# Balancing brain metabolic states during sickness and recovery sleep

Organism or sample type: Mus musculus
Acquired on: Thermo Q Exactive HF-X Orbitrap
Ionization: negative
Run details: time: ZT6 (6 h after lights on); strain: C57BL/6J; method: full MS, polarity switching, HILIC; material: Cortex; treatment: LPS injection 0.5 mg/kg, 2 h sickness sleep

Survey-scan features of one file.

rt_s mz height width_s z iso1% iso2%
8 94.9804 8.9e6 11 - - -
13 106.0408 5.4e6 5 1 5 1
14 166.0539 9.4e6 6 - - -
14 91.0218 5.9e6 9 - - -
17 94.9804 8.8e6 6 - - -
21 166.0539 9.5e6 10 - - -
21 115.0762 5.4e6 8 - - -
26 91.0219 6.5e6 10 - - -
26 115.0762 5.4e6 6 - - -
28 94.9804 8.9e6 7 - - -
31 115.0761 5.4e6 8 - - -
34 91.0218 6.3e6 8 - - -
44 94.9803 9.5e6 21 - - -
44 157.1230 4.9e6 24 1 10 -
45 166.0539 1.0e7 24 - - -
46 115.0761 5.4e6 8 - - -
50 91.0218 6.1e6 7 - - -
52 94.9804 9.5e6 8 - - -
55 166.0539 1.0e7 8 - - -
58 94.9804 9.5e6 9 - - -
60 157.1230 5.2e6 11 - - -
63 166.0539 1.1e7 17 - - -
63 91.0219 6.5e6 7 - - -
67 115.0761 5.5e6 25 - - -
68 94.9803 9.5e6 19 - - -
75 339.1990 3.0e7 9 1 20 4
76 311.1679 6.5e7 9 1 19 4
76 325.1835 6.1e7 10 1 19 4
76 265.1473 4.5e7 9 1 12 4
76 297.1524 2.5e7 9 1 16 4
76 513.2740 1.1e7 8 1 20 3
76 834.5289 7.4e6 8 1 46 16
76 293.1787 7.3e6 8 1 14 6
76 392.9759 6.8e6 10 1 8 -
77 327.2322 4.5e7 10 1 25 2
78 303.2323 4.0e8 9 1 22 2
78 281.2480 9.7e7 9 1 20 1
78 279.2324 1.2e7 10 1 20 6
78 91.0218 6.6e6 19 - - -
79 255.2325 2.3e8 20 1 15 1
79 253.2169 7.8e6 9 1 19 25
80 227.2012 7.8e6 10 1 12 -
83 347.2094 6.3e6 8 2 36 -
83 93.0343 5.2e6 8 - - -
84 695.4271 3.6e7 10 1 43 11
87 70.8168 6.3e6 13 - - -
88 283.2636 7.0e8 13 1 20 2
88 419.2924 1.3e7 13 1 28 -
88 449.3029 9.3e6 12 1 27 5
89 435.2491 6.2e6 12 1 28 -
89 70.8173 6.0e6 14 - - -
90 357.3003 6.1e6 16 1 26 -
91 282.2798 1.3e8 16 1 18 2
91 279.1235 5.3e6 13 1 20 -
93 254.2485 8.2e6 14 1 17 -
98 524.2773 6.1e6 11 1 28 5
99 166.0540 5.2e6 7 - - -
103 115.0761 6.8e6 30 - - -
103 300.1809 5.8e6 8 1 15 -
104 166.0539 6.7e6 10 - - -
105 94.9804 9.2e6 32 - - -
105 106.0408 7.0e6 7 1 5 -
107 556.3247 9.9e6 7 1 27 5
107 409.2352 8.1e6 7 1 18 3
107 101.0605 5.5e6 12 - - -
108 121.0292 5.2e6 4 - - -
108 190.1445 5.1e6 3 - - -
109 87.0449 5.1e6 17 - - -
110 166.0539 1.5e7 3 - - -
113 128.0350 6.3e6 25 - - -
113 174.9563 5.4e6 9 - - -
114 89.0242 1.1e7 3 1 5 -
114 94.9804 9.4e6 6 - - -
114 115.0761 5.3e6 18 - - -
115 166.0539 1.7e7 6 1 6 5
118 75.0086 1.6e8 4 - - -
119 75.0085 2.2e8 8 - - -
119 89.0242 8.5e6 20 - - -
119 91.0218 7.0e6 39 - - -
121 75.0085 2.8e8 6 - - -
122 93.0343 5.4e6 18 - - -
124 75.0085 4.6e8 3 - - -
125 75.0085 5.1e8 4 - - -
127 75.0085 5.8e8 3 1 3 1
128 128.0349 6.9e6 8 - - -
131 75.0136 6.1e6 6 1 3 82
132 75.0030 4.9e6 4 - - -
134 75.0085 6.1e8 9 1 2 1
135 149.0005 1.4e7 4 1 5 -
136 128.0349 6.9e6 15 - - -
137 75.0086 5.7e8 4 1 3 1
137 166.0539 9.6e6 8 - - -
137 91.0218 7.1e6 69 - - -
138 75.0085 5.3e8 4 - - -
140 149.0005 1.6e7 6 - - -
140 115.0761 5.1e6 17 - - -
141 75.0085 5.2e8 4 1 3 -
141 157.1229 5.1e6 11 - - -
142 93.0343 5.3e6 11 - - -
143 75.0085 5.0e8 4 1 3 1
143 149.0005 2.1e7 11 - - -
144 75.0085 4.6e8 3 1 3 1
146 75.0085 4.8e8 4 - - -
146 115.0761 5.5e6 13 - - -
149 75.0086 4.1e8 8 1 2 1
152 75.0085 3.6e8 11 1 2 1
154 115.0761 5.1e6 6 - - -
155 76.0118 7.2e6 8 - - -
155 121.0404 5.6e6 8 - - -
156 94.9803 1.0e7 44 - - -
159 89.0242 6.0e6 19 - - -
164 89.0242 8.2e6 6 - - -
166 255.2324 4.9e6 101 - - -
169 106.0407 3.7e7 8 - - -
169 121.0403 8.1e6 15 - - -
173 106.0408 5.6e7 8 1 6 1
175 106.0408 6.5e7 9 1 5 -
175 121.0403 9.4e6 7 1 7 -
175 107.0360 8.1e6 9 1 4 -
175 109.0404 5.9e6 10 1 4 -
177 89.0242 2.1e7 4 - - -
177 237.1239 1.6e7 7 1 12 -
177 83.0249 1.2e7 4 1 3 -
178 264.1364 3.6e7 3 1 10 -
178 103.0398 2.1e7 3 - - -
178 85.0293 1.9e7 3 - - -
178 87.0449 1.5e7 6 1 4 -
178 423.0009 1.3e7 3 - - -
178 121.0294 1.1e7 6 1 10 -
178 359.0296 5.9e6 4 1 10 -
178 123.0560 5.8e6 4 1 5 3
178 117.0554 5.7e6 4 - - -
178 556.3247 5.2e6 4 - - -
179 175.0720 2.0e7 4 - - -
179 125.0353 7.9e6 4 - - -
179 129.0190 7.6e6 4 - - -
179 73.0293 6.7e6 8 - - -
182 107.0360 6.7e6 4 - - -
184 89.0242 1.8e8 4 - - -
186 94.9803 1.3e7 13 - - -
187 89.0241 2.3e8 3 - - -
188 218.1028 1.6e7 19 1 10 1
188 166.0539 1.2e7 74 - - -
188 115.0761 5.4e6 17 - - -
191 93.0343 4.9e6 42 - - -
193 89.0242 3.2e8 6 - - -
193 187.0414 7.2e6 4 - - -
196 89.0241 4.2e8 4 - - -
199 89.0242 4.5e8 4 - - -
203 89.0242 7.1e8 6 - - -
203 91.0284 5.6e6 7 - - -
206 115.0761 5.2e6 9 - - -
207 89.0241 1.1e9 6 - - -
208 111.0196 7.7e6 9 1 4 -
209 89.0242 1.1e9 7 1 0 1
211 89.0241 1.3e9 4 1 0 1
214 89.0173 1.2e7 11 1 4 -
214 115.0761 5.1e6 9 - - -
215 90.0274 4.9e7 7 - - -
216 89.0241 1.3e9 7 1 3 1
216 187.0414 1.4e7 17 1 8 -
217 89.0241 1.2e9 3 1 3 1
221 90.0275 2.1e7 7 - - -
221 91.0217 6.0e6 12 - - -
226 134.0468 1.0e7 6 - - -
228 187.0414 6.4e6 3 1 6 -
228 115.0761 5.5e6 21 - - -
229 134.0468 1.8e7 3 - - -
236 134.0469 6.7e7 4 1 9 -
238 134.0468 1.2e8 4 1 5 -
238 91.0218 5.8e6 12 - - -
241 94.9803 1.2e7 4 - - -
241 101.0605 5.1e6 61 - - -
243 134.0468 1.7e8 9 1 6 1
243 266.0888 1.3e7 9 1 9 -
243 533.1852 5.6e6 13 1 20 -
245 134.0469 1.6e8 6 1 6 1
245 106.0408 1.4e7 4 1 5 -
245 107.0360 7.7e6 4 - - -
247 94.9803 1.3e7 17 - - -
252 166.0538 1.0e7 4 - - -
252 157.1229 5.1e6 38 - - -
255 128.0350 5.1e6 4 - - -
257 166.0538 1.1e7 8 - - -
259 94.9803 1.3e7 9 - - -
259 91.0219 5.7e6 19 - - -
262 135.0659 6.4e6 6 - - -
262 91.0398 5.9e6 6 - - -
264 128.0350 6.7e6 8 - - -
265 166.0539 1.2e7 15 - - -
265 106.0408 7.2e6 5 1 6 -
269 135.0659 3.7e7 7 - - -
269 129.0190 6.0e6 7 - - -
269 89.0242 5.1e6 5 - - -
270 91.0398 9.6e6 9 1 3 47
273 135.0659 9.4e7 9 1 5 -
273 124.9910 1.5e7 5 - - -
273 94.9803 1.4e7 5 - - -
274 191.0193 7.9e6 39 - - -
274 129.0190 6.3e6 7 - - -
275 128.0350 2.1e7 14 - - -
275 87.0449 6.8e6 7 - - -
279 191.0193 7.3e6 16 - - -
279 129.0190 6.1e6 6 - - -
280 135.0659 1.1e8 6 1 6 1
280 94.9804 1.4e7 4 - - -
280 157.1229 5.0e6 105 - - -
281 115.0761 5.6e6 8 - - -
282 128.0350 2.0e7 8 1 6 -
283 124.9910 4.4e7 12 1 2 4
286 94.9804 1.3e7 5 - - -
286 111.0197 1.1e7 7 - - -
286 115.0761 5.6e6 16 - - -
288 243.0616 2.4e7 8 1 10 1
288 111.0197 1.5e7 6 - - -
288 94.9804 1.4e7 11 - - -
288 106.0407 5.0e6 3 - - -
290 135.0659 2.9e7 8 1 8 -
292 243.0616 2.6e7 9 - - -
294 124.9910 3.5e7 12 - - -
294 128.0350 1.7e7 24 - - -
294 94.9803 1.4e7 9 - - -
295 111.0197 1.6e7 9 1 5 -
295 135.0309 6.2e6 5 - - -
297 103.0146 5.9e6 6 - - -
298 91.0218 5.3e6 7 - - -
299 124.9911 1.8e7 7 - - -
301 135.0309 2.4e7 5 - - -
301 103.0146 6.8e6 11 1 2 -
303 94.9804 1.4e7 20 - - -
303 115.0761 5.4e6 5 - - -
306 115.0761 5.3e6 15 - - -
308 135.0309 3.3e7 14 1 6 -
310 91.0218 5.5e6 15 - - -
313 164.0713 1.4e7 16 - - -
314 174.0984 1.6e7 16 - - -
315 166.0539 1.1e7 15 - - -
316 135.0309 1.7e7 8 - - -
316 94.9803 1.4e7 14 - - -
321 94.9803 1.3e7 6 - - -
322 166.0538 1.1e7 5 - - -
322 91.0218 5.2e6 6 - - -
327 115.0761 5.2e6 9 - - -
329 166.0538 1.1e7 7 - - -
335 91.0218 5.3e6 42 - - -
340 94.9803 1.5e7 26 - - -
340 115.0761 5.3e6 17 - - -
343 166.0538 1.3e7 26 - - -
355 115.0761 5.3e6 17 - - -
357 137.1041 1.1e7 10 - - -
357 130.0869 8.0e6 7 - - -
360 130.0869 9.4e6 9 1 6 -
363 128.0350 6.1e6 7 - - -
364 137.1041 1.1e7 10 - - -
366 128.0350 5.6e6 8 - - -
369 94.9803 1.8e7 24 - - -
372 91.0218 5.1e6 6 - - -
372 191.0193 5.0e6 35 - - -
373 128.0349 5.5e6 11 - - -
374 267.0728 6.8e7 6 - - -
374 94.9803 1.8e7 3 - - -
376 94.9803 1.9e7 9 - - -
378 267.0728 8.6e7 8 1 11 1
378 135.0309 7.6e6 11 1 6 -
379 151.0257 9.2e6 8 - - -
382 128.0349 5.6e6 9 - - -
385 199.0372 1.8e7 29 - - -
386 94.9803 2.0e7 19 - - -
387 129.0190 6.0e6 16 - - -
390 128.0350 5.8e6 10 - - -
391 166.0539 1.1e7 32 - - -
396 96.9694 1.1e7 6 - - -
397 94.9803 1.9e7 8 - - -
399 98.9666 5.2e6 7 - - -
400 128.0349 6.0e6 9 - - -
403 96.9695 2.2e7 8 - - -
403 94.9804 1.9e7 5 - - -
403 135.0295 5.7e6 10 - - -
409 135.0295 1.6e7 6 - - -
410 203.0821 4.9e6 10 1 11 6
411 98.9666 1.3e7 9 - - -
412 135.0295 2.5e7 7 1 4 1
413 96.9695 4.5e7 6 - - -
413 94.9804 1.9e7 10 - - -
413 191.0193 7.6e6 46 - - -
413 128.0350 6.3e6 14 - - -
414 96.9695 5.2e7 11 - - -
416 98.9665 1.9e7 10 - - -
419 208.9341 5.8e6 18 - - -
420 96.9695 5.1e7 10 1 0 38
420 246.0566 5.6e6 26 1 8 36
421 128.0349 6.4e6 7 - - -
422 226.9959 1.3e7 24 1 6 34
422 208.9853 5.1e6 25 1 7 33
423 129.0190 6.6e6 27 - - -
426 94.9804 1.8e7 5 - - -
430 94.9803 2.0e7 7 - - -
431 115.0761 5.0e6 19 - - -
432 91.0218 5.0e6 16 - - -
434 94.9803 2.0e7 10 - - -
434 166.0538 1.3e7 28 - - -
439 135.0295 6.5e6 7 1 4 -
439 128.0350 5.8e6 8 - - -
442 129.0190 7.5e6 9 - - -
444 94.9803 2.0e7 5 - - -
453 129.0190 8.1e6 9 - - -
453 128.0350 6.6e6 6 - - -
460 129.0190 8.8e6 12 - - -
460 128.0350 6.4e6 10 - - -
462 245.0426 2.1e7 8 1 6 1
463 190.0934 1.1e7 6 - - -
463 180.0662 7.1e6 8 1 12 -
463 182.0728 6.3e6 9 1 8 -
467 94.9804 1.9e7 26 - - -
469 128.0350 6.5e6 21 - - -
471 166.0539 1.0e7 8 - - -
477 166.0539 9.6e6 8 - - -
478 191.0193 9.6e6 69 - - -
481 147.0295 6.5e6 18 - - -
484 308.0980 1.6e7 10 1 11 1
484 166.0539 8.9e6 5 - - -
488 166.0539 9.3e6 16 - - -
488 147.0295 6.8e6 7 - - -
488 128.0350 6.3e6 11 - - -
489 175.0243 1.8e7 5 - - -
489 94.9804 1.7e7 6 - - -
489 129.0190 1.0e7 15 1 6 -
490 115.0761 4.9e6 19 - - -
492 147.0295 7.0e6 8 1 6 -
492 174.0166 5.7e6 7 - - -
493 87.0085 7.1e6 14 - - -
493 176.0276 5.4e6 5 - - -
497 129.0190 8.9e6 9 - - -
497 367.0508 5.0e6 18 1 14 3
499 176.0275 2.2e7 9 - - -
500 115.0033 6.3e6 4 1 5 -
500 91.0218 5.0e6 9 - - -
501 175.0242 4.5e8 8 1 7 1
501 94.9803 1.7e7 10 - - -
501 351.0561 1.5e7 11 1 15 2
501 174.0167 1.5e7 12 1 20 2
501 87.0085 1.5e7 9 1 4 -
501 129.0189 7.4e6 6 - - -
501 147.0295 5.6e6 12 - - -
502 124.0069 3.0e7 3 - - -
502 359.0420 1.1e7 13 1 14 3
505 124.0070 1.1e8 6 - - -
505 94.9804 1.6e7 8 - - -
505 128.0349 6.7e6 19 - - -
505 91.0218 4.9e6 6 - - -
508 124.0070 4.0e8 4 1 0 7
508 79.9572 9.0e6 4 - - -
508 115.0761 4.9e6 6 - - -
509 300.0387 8.2e6 12 1 8 5
510 124.0069 7.8e8 4 1 0 5
511 171.0059 1.1e7 4 - - -
511 256.0949 6.4e6 4 - - -
511 197.0215 5.0e6 4 - - -
513 125.0101 1.8e7 11 1 1 4
513 125.0061 6.9e6 9 - - -
514 124.0069 8.0e8 9 1 0 5
514 249.0214 4.9e7 10 1 4 8
514 79.9571 1.4e7 6 - - -
515 124.0069 7.1e8 4 1 0 6
515 381.1092 1.2e7 9 1 11 5
516 171.0059 1.8e7 7 1 4 -
516 256.0949 1.1e7 7 1 10 2
517 318.0950 1.4e7 9 1 10 2
517 197.0215 8.0e6 7 1 6 -
517 88.0401 5.5e6 3 - - -
517 124.0184 5.3e6 4 1 3 -
517 91.0218 5.2e6 15 - - -
518 94.9803 1.8e7 16 - - -
520 115.0761 5.0e6 7 - - -
521 88.0401 1.0e8 3 - - -
523 112.0513 5.2e6 4 - - -
524 88.0401 2.2e8 9 1 0 -
524 128.0349 6.0e6 9 - - -
525 130.0617 1.7e8 10 1 4 -
525 261.1310 8.7e6 8 1 8 -
525 89.0434 7.9e6 8 1 13 -
526 88.0401 2.2e8 4 1 0 -
526 112.0513 6.4e6 7 1 5 -
526 347.0524 5.0e6 9 - - -
527 346.0548 3.0e8 10 1 11 1
528 110.9849 8.5e6 6 - - -
528 91.0218 5.2e6 12 - - -
531 110.9849 1.2e7 6 1 1 -
531 152.5341 7.1e6 3 - - -
531 115.0761 5.1e6 12 - - -
533 145.0614 1.2e7 3 - - -
534 152.5342 2.5e7 3 - - -
534 272.0883 9.9e6 4 - - -
534 91.0218 5.3e6 6 - - -
535 128.0350 1.0e7 7 - - -
536 540.0529 1.1e7 9 1 15 4
536 662.1013 5.4e6 8 1 21 -
537 306.0758 3.5e8 10 1 11 4
537 152.5342 3.0e7 4 2 11 -
537 272.0882 1.3e7 7 1 11 -
